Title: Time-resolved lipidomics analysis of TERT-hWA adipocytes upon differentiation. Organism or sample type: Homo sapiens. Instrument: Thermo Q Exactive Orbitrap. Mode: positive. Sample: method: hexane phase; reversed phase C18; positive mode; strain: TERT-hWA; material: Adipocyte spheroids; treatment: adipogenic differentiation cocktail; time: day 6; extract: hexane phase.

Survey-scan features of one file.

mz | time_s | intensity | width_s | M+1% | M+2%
688.7650 | 11 | 1.1e4 | 27 | - | -
485.8681 | 19 | 1.0e4 | 13 | - | -
452.8446 | 28 | 1.4e4 | 27 | - | -
499.9049 | 28 | 1.2e4 | 24 | - | -
268.1548 | 28 | 1.2e4 | 24 | - | -
688.5220 | 30 | 1.2e4 | 30 | - | -
335.8522 | 30 | 1.2e4 | 24 | - | -
421.3181 | 36 | 1.1e4 | 27 | - | -
370.8886 | 36 | 1.0e4 | 24 | - | -
344.8662 | 44 | 7.1e4 | 16 | - | -
286.1862 | 47 | 2.5e5 | 8 | - | -
252.1612 | 47 | 2.4e5 | 11 | - | -
556.8610 | 47 | 1.9e5 | 11 | - | -
474.2918 | 47 | 1.9e5 | 8 | - | -
457.2779 | 47 | 1.5e5 | 11 | - | -
624.8482 | 47 | 1.4e5 | 14 | - | -
478.8441 | 47 | 1.2e5 | 16 | - | -
702.8645 | 47 | 1.2e5 | 14 | - | -
410.8568 | 47 | 1.0e5 | 16 | - | -
692.8360 | 47 | 1.0e5 | 19 | - | -
546.8319 | 47 | 8.2e4 | 14 | - | -
298.2035 | 49 | 2.4e5 | 14 | - | -
416.2858 | 49 | 2.3e5 | 14 | - | -
310.2048 | 49 | 2.2e5 | 14 | - | -
460.3120 | 49 | 1.5e5 | 11 | - | -
296.1700 | 49 | 1.3e5 | 8 | - | -
257.2227 | 49 | 1.3e5 | 11 | - | -
265.1424 | 49 | 9.9e4 | 16 | - | -
259.1522 | 49 | 8.7e4 | 11 | - | -
326.1804 | 52 | 2.4e5 | 11 | - | -
252.1809 | 52 | 2.3e5 | 14 | - | -
260.1861 | 52 | 2.3e5 | 11 | - | -
269.1363 | 52 | 2.2e5 | 16 | - | -
348.1422 | 52 | 2.2e5 | 16 | - | -
306.2280 | 52 | 2.1e5 | 16 | - | -
370.2439 | 52 | 2.0e5 | 11 | - | -
356.1916 | 52 | 1.9e5 | 11 | - | -
288.2174 | 52 | 1.9e5 | 16 | - | -
280.2122 | 52 | 1.8e5 | 14 | - | -
296.2072 | 52 | 1.8e5 | 14 | - | -
318.2278 | 52 | 1.6e5 | 22 | - | -
324.2735 | 52 | 1.5e5 | 14 | - | -
295.1518 | 52 | 1.5e5 | 8 | - | -
324.2351 | 52 | 1.2e5 | 16 | - | -
272.2224 | 52 | 1.2e5 | 22 | - | -
260.1496 | 52 | 1.1e5 | 24 | - | -
266.1966 | 52 | 1.1e5 | 19 | - | -
300.2782 | 52 | 1.0e5 | 22 | - | -
304.2123 | 52 | 1.0e5 | 32 | - | -
257.1366 | 52 | 9.0e4 | 14 | - | -
294.1918 | 52 | 8.6e4 | 16 | - | -
320.2434 | 52 | 8.4e4 | 16 | - | -
288.1807 | 52 | 8.2e4 | 19 | - | -
282.2280 | 52 | 7.6e4 | 16 | - | -
336.2385 | 52 | 6.1e4 | 27 | - | -
276.1810 | 52 | 5.2e4 | 22 | - | -
272.1492 | 52 | 4.6e4 | 16 | - | -
278.1602 | 55 | 1.9e5 | 11 | - | -
294.1550 | 55 | 1.9e5 | 16 | - | -
330.1913 | 55 | 1.8e5 | 11 | - | -
302.1594 | 55 | 1.7e5 | 8 | - | -
293.1963 | 55 | 1.4e5 | 16 | - | -
310.2227 | 55 | 1.4e5 | 19 | - | -
293.1728 | 55 | 1.3e5 | 16 | - | -
327.1784 | 55 | 1.1e5 | 16 | - | -
350.2539 | 55 | 9.9e4 | 8 | - | -
326.2530 | 55 | 9.1e4 | 19 | - | -
295.2276 | 55 | 7.8e4 | 16 | - | -
297.1689 | 55 | 7.7e4 | 24 | - | -
258.2068 | 55 | 6.2e4 | 35 | - | -
330.1528 | 57 | 2.1e5 | 11 | - | -
500.3800 | 57 | 1.8e5 | 8 | - | -
290.1965 | 57 | 8.5e4 | 35 | - | -
372.2748 | 57 | 6.9e4 | 11 | - | -
292.1758 | 57 | 6.5e4 | 11 | - | -
274.1651 | 57 | 5.3e4 | 32 | - | -
337.2340 | 57 | 5.1e4 | 11 | - | -
321.2043 | 57 | 4.7e4 | 19 | - | -
294.2643 | 60 | 2.5e5 | 14 | - | -
376.0604 | 60 | 2.0e5 | 11 | - | -
300.2537 | 60 | 1.9e5 | 14 | - | -
299.1832 | 60 | 1.7e5 | 8 | - | -
558.4221 | 60 | 1.6e5 | 8 | - | -
304.1763 | 60 | 1.5e5 | 14 | - | -
272.1858 | 60 | 1.3e5 | 22 | - | -
332.2435 | 60 | 1.1e5 | 11 | - | -
302.2329 | 60 | 9.4e4 | 22 | - | -
330.2279 | 60 | 9.2e4 | 24 | - | -
256.1909 | 60 | 9.1e4 | 14 | - | -
302.1966 | 60 | 9.1e4 | 35 | - | -
330.2641 | 60 | 8.4e4 | 14 | - | -
358.2954 | 60 | 8.2e4 | 11 | - | -
346.2591 | 60 | 8.2e4 | 14 | - | -
294.2280 | 60 | 8.2e4 | 16 | - | -
270.2067 | 60 | 7.9e4 | 24 | - | -
298.2377 | 60 | 7.8e4 | 16 | - | -
284.2223 | 60 | 7.7e4 | 16 | - | -
376.2336 | 60 | 6.6e4 | 16 | - | -
344.2798 | 60 | 6.3e4 | 8 | - | -
277.1424 | 60 | 5.6e4 | 16 | - | -
350.2178 | 60 | 5.5e4 | 14 | - | -
334.2591 | 60 | 5.2e4 | 11 | - | -
306.1916 | 60 | 4.4e4 | 24 | - | -
362.2173 | 60 | 4.3e4 | 32 | - | -
388.2693 | 60 | 4.1e4 | 46 | - | -
348.2023 | 60 | 3.4e4 | 21 | - | -
335.2208 | 60 | 3.3e4 | 27 | - | -
352.2851 | 60 | 3.2e4 | 48 | - | -
393.2866 | 60 | 2.9e4 | 176 | - | -
364.2336 | 60 | 2.7e4 | 86 | - | -
266.2329 | 63 | 2.6e5 | 14 | - | -
331.0024 | 63 | 2.5e5 | 11 | - | -
286.2016 | 63 | 1.0e5 | 32 | - | -
346.2228 | 63 | 9.8e4 | 16 | - | -
311.1853 | 63 | 9.4e4 | 22 | - | -
272.2587 | 63 | 7.8e4 | 11 | - | -
332.2068 | 63 | 6.7e4 | 30 | - | -
366.2644 | 63 | 6.6e4 | 14 | - | -
288.2536 | 63 | 5.9e4 | 11 | - | -
250.2096 | 63 | 5.8e4 | 8 | - | -
360.2382 | 63 | 5.0e4 | 27 | - | -
268.1547 | 63 | 3.9e4 | 16 | - | -
402.3584 | 63 | 3.7e4 | 11 | - | -
323.1471 | 66 | 1.0e5 | 16 | - | -
384.6911 | 66 | 5.6e4 | 21 | - | -
308.7628 | 66 | 5.6e4 | 19 | - | -
516.6676 | 66 | 5.0e4 | 35 | - | -
259.2059 | 66 | 4.4e4 | 27 | - | -
342.7903 | 66 | 3.8e4 | 43 | - | -
250.8041 | 66 | 3.6e4 | 24 | - | -
426.6776 | 66 | 3.5e4 | 19 | - | -
310.7597 | 66 | 3.4e4 | 19 | - | -
745.7588 | 66 | 3.1e4 | 11 | - | -
747.7560 | 66 | 2.9e4 | 11 | - | -
402.7644 | 66 | 2.8e4 | 29 | - | -
630.5875 | 66 | 2.5e4 | 27 | - | -
560.5648 | 66 | 2.3e4 | 16 | - | -
456.7114 | 68 | 9.9e4 | 40 | - | -
382.6940 | 68 | 7.6e4 | 21 | - | -
324.7352 | 68 | 7.0e4 | 24 | - | -
396.7556 | 68 | 6.9e4 | 48 | - | -
514.6704 | 68 | 5.7e4 | 35 | - | -
326.7323 | 68 | 5.0e4 | 21 | - | -
322.7383 | 68 | 4.8e4 | 24 | - | -
440.6529 | 68 | 4.5e4 | 19 | - | -
442.6501 | 68 | 4.4e4 | 19 | - | -
572.6291 | 68 | 4.0e4 | 35 | - | -
574.6259 | 68 | 3.9e4 | 35 | - | -
424.6804 | 68 | 3.7e4 | 29 | - | -
266.7766 | 68 | 3.7e4 | 27 | - | -
466.6671 | 68 | 3.5e4 | 45 | - | -
406.7111 | 68 | 3.2e4 | 37 | - | -
264.7796 | 68 | 3.2e4 | 21 | - | -
366.7214 | 68 | 3.1e4 | 24 | - | -
306.7657 | 68 | 3.0e4 | 27 | - | -
500.6086 | 68 | 2.9e4 | 16 | - | -
368.7186 | 68 | 2.6e4 | 13 | - | -
526.6229 | 68 | 2.5e4 | 27 | - | -
582.5844 | 68 | 2.5e4 | 19 | - | -
438.6559 | 68 | 2.3e4 | 11 | - | -
584.5818 | 68 | 2.2e4 | 16 | - | -
542.5952 | 68 | 1.9e4 | 13 | - | -
274.2016 | 71 | 1.2e5 | 16 | - | -
314.7797 | 71 | 1.1e5 | 35 | - | -
376.2698 | 71 | 1.1e5 | 19 | - | -
256.8211 | 71 | 1.1e5 | 37 | - | -
372.2385 | 71 | 9.5e4 | 24 | 59 | -
398.7525 | 71 | 9.4e4 | 43 | - | -
254.8240 | 71 | 7.7e4 | 37 | - | -
458.7085 | 71 | 6.1e4 | 40 | - | -
454.7143 | 71 | 5.7e4 | 43 | - | -
258.8182 | 71 | 4.7e4 | 37 | 68 | -
400.7493 | 71 | 4.6e4 | 43 | - | -
408.7082 | 71 | 3.8e4 | 40 | - | -
482.7256 | 71 | 3.5e4 | 93 | - | -
424.7665 | 71 | 3.2e4 | 131 | - | -
350.7496 | 71 | 3.1e4 | 51 | - | -
331.2112 | 71 | 2.9e4 | 11 | - | -
368.8224 | 71 | 2.9e4 | 80 | - | -
386.6883 | 71 | 2.6e4 | 11 | - | -
556.5703 | 71 | 2.5e4 | 16 | - | -
540.6846 | 71 | 2.2e4 | 45 | - | -
518.6647 | 71 | 2.1e4 | 13 | - | -
460.7066 | 71 | 1.8e4 | 29 | - | -
369.1913 | 74 | 2.3e5 | 8 | - | -
342.2279 | 74 | 2.2e5 | 11 | - | -
328.1336 | 74 | 1.9e5 | 11 | - | -
351.2493 | 74 | 1.5e5 | 8 | - | -
314.2327 | 74 | 1.2e5 | 27 | - | -
338.7968 | 74 | 1.2e5 | 51 | - | -
340.7937 | 74 | 1.2e5 | 53 | - | -
269.1751 | 74 | 1.0e5 | 16 | - | -
400.2701 | 74 | 9.2e4 | 24 | 26 | -
279.1958 | 74 | 6.8e4 | 21 | - | -
307.2481 | 74 | 5.6e4 | 16 | - | -
370.7415 | 74 | 2.9e4 | 35 | - | -
524.6261 | 74 | 2.7e4 | 27 | - | -
632.5844 | 74 | 2.7e4 | 27 | - | -
512.6734 | 74 | 2.7e4 | 35 | - | -
410.7052 | 74 | 2.2e4 | 27 | - | -
